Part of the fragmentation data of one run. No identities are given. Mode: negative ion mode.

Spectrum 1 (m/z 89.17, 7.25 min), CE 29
| m/z | rel. int. |
|---|---|
| 88.84 | 999 |

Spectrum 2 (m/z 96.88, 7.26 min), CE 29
| m/z | rel. int. |
|---|---|
| 52.77 | 24 |
| 96.70 | 999 |

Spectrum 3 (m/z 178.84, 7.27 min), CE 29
| m/z | rel. int. |
|---|---|
| 118.83 | 57 |
| 134.77 | 999 |
| 142.82 | 60 |
| 149.81 | 48 |
| 160.76 | 217 |
| 178.93 | 75 |

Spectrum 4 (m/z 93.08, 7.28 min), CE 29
| m/z | rel. int. |
|---|---|
| 73.98 | 3 |
| 92.83 | 999 |

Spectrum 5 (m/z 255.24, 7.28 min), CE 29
| m/z | rel. int. |
|---|---|
| 98.87 | 37 |
| 136.83 | 62 |
| 179.25 | 35 |
| 209.97 | 33 |
| 211.16 | 38 |
| 212.03 | 42 |
| 220.30 | 20 |
| 221.12 | 37 |
| 231.04 | 41 |
| 234.46 | 27 |
| 236.31 | 70 |
| 237.12 | 159 |
| 238.56 | 49 |
| 243.44 | 66 |
| 245.80 | 151 |
| 246.73 | 141 |
| 255.28 | 999 |

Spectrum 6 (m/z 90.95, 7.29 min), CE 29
| m/z | rel. int. |
|---|---|
| 89.73 | 60 |
| 90.68 | 999 |

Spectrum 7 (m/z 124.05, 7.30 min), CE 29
| m/z | rel. int. |
|---|---|
| 61.69 | 999 |
| 79.08 | 264 |
| 79.81 | 395 |
| 103.84 | 56 |
| 104.85 | 101 |
| 123.75 | 330 |

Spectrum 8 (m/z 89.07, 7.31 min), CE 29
| m/z | rel. int. |
|---|---|
| 87.95 | 82 |
| 88.79 | 999 |

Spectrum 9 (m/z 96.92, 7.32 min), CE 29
| m/z | rel. int. |
|---|---|
| 52.75 | 37 |
| 96.73 | 999 |

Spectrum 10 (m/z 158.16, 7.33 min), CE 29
| m/z | rel. int. |
|---|---|
| 96.65 | 12 |
| 98.87 | 6 |
| 111.76 | 64 |
| 112.89 | 34 |
| 113.84 | 6 |
| 129.03 | 12 |
| 130.05 | 7 |
| 138.94 | 20 |
| 139.91 | 12 |
| 140.97 | 8 |
| 158.08 | 999 |

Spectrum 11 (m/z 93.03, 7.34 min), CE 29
| m/z | rel. int. |
|---|---|
| 58.93 | 1 |
| 61.92 | 1 |
| 74.00 | 1 |
| 92.73 | 999 |

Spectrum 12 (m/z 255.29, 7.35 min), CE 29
| m/z | rel. int. |
|---|---|
| 137.71 | 19 |
| 153.07 | 48 |
| 181.20 | 42 |
| 190.99 | 55 |
| 193.19 | 48 |
| 196.87 | 52 |
| 209.13 | 23 |
| 211.13 | 239 |
| 211.99 | 89 |
| 212.81 | 77 |
| 230.87 | 23 |
| 234.05 | 118 |
| 234.70 | 24 |
| 236.96 | 269 |
| 240.11 | 14 |
| 240.73 | 85 |
| 241.49 | 153 |
| 242.74 | 156 |
| 255.21 | 999 |

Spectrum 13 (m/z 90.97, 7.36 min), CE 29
| m/z | rel. int. |
|---|---|
| 60.00 | 1 |
| 71.93 | 1 |
| 72.99 | 1 |
| 88.95 | 3 |
| 90.76 | 999 |

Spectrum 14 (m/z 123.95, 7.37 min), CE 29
| m/z | rel. int. |
|---|---|
| 61.72 | 999 |
| 78.72 | 141 |
| 79.71 | 740 |
| 103.94 | 59 |
| 104.85 | 151 |
| 123.86 | 448 |

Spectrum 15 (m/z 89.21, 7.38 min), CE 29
| m/z | rel. int. |
|---|---|
| 88.79 | 999 |

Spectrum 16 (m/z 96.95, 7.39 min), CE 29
| m/z | rel. int. |
|---|---|
| 52.72 | 27 |
| 96.70 | 999 |

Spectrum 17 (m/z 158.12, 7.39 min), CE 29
| m/z | rel. int. |
|---|---|
| 110.86 | 12 |
| 111.76 | 74 |
| 112.80 | 39 |
| 114.86 | 6 |
| 128.91 | 7 |
| 129.82 | 11 |
| 138.97 | 28 |
| 140.88 | 7 |
| 158.10 | 999 |

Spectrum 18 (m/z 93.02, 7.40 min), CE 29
| m/z | rel. int. |
|---|---|
| 61.95 | 1 |
| 92.80 | 999 |

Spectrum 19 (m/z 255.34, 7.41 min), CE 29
| m/z | rel. int. |
|---|---|
| 160.93 | 24 |
| 165.12 | 16 |
| 182.10 | 51 |
| 190.55 | 31 |
| 198.12 | 39 |
| 198.99 | 74 |
| 209.13 | 38 |
| 209.75 | 39 |
| 211.10 | 54 |
| 212.93 | 187 |
| 219.17 | 17 |
| 222.16 | 26 |
| 226.32 | 89 |
| 230.75 | 157 |
| 231.80 | 37 |
| 235.13 | 28 |
| 237.21 | 304 |
| 241.80 | 79 |
| 242.86 | 69 |
| 246.68 | 29 |
| 255.34 | 999 |

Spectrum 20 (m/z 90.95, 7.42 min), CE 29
| m/z | rel. int. |
|---|---|
| 89.29 | 16 |
| 90.70 | 999 |

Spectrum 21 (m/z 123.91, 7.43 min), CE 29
| m/z | rel. int. |
|---|---|
| 61.74 | 999 |
| 79.00 | 112 |
| 79.61 | 670 |
| 104.82 | 64 |
| 123.93 | 453 |

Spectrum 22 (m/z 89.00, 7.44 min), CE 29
| m/z | rel. int. |
|---|---|
| 88.72 | 999 |

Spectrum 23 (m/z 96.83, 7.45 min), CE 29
| m/z | rel. int. |
|---|---|
| 52.69 | 45 |
| 96.69 | 999 |

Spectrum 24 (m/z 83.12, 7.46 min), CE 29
| m/z | rel. int. |
|---|---|
| 81.93 | 23 |
| 82.70 | 999 |

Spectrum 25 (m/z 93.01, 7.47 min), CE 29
| m/z | rel. int. |
|---|---|
| 60.97 | 2 |
| 73.89 | 1 |
| 92.72 | 999 |

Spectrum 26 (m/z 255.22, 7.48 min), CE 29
| m/z | rel. int. |
|---|---|
| 152.13 | 96 |
| 170.63 | 28 |
| 183.00 | 21 |
| 191.18 | 44 |
| 192.07 | 94 |
| 210.01 | 78 |
| 221.69 | 68 |
| 222.76 | 164 |
| 223.84 | 53 |
| 225.06 | 36 |
| 227.28 | 67 |
| 228.87 | 99 |
| 230.97 | 25 |
| 231.88 | 113 |
| 235.13 | 23 |
| 236.84 | 337 |
| 238.05 | 115 |
| 240.99 | 240 |
| 242.22 | 38 |
| 246.11 | 180 |
| 246.71 | 44 |
| 255.28 | 999 |

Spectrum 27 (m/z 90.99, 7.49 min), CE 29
| m/z | rel. int. |
|---|---|
| 59.98 | 1 |
| 72.97 | 1 |
| 90.74 | 999 |

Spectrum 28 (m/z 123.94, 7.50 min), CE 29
| m/z | rel. int. |
|---|---|
| 59.66 | 61 |
| 61.62 | 999 |
| 78.75 | 114 |
| 79.63 | 888 |
| 88.78 | 43 |
| 104.09 | 50 |
| 104.95 | 98 |
| 105.91 | 53 |
| 123.83 | 811 |

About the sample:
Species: Nicotiana tabacum
Strain: White Burley
Method: LC-MS negative ion mode, Thermo LTQ
Material: leaf
Study: M-CMV infected Nicotiana tabacum
Accession: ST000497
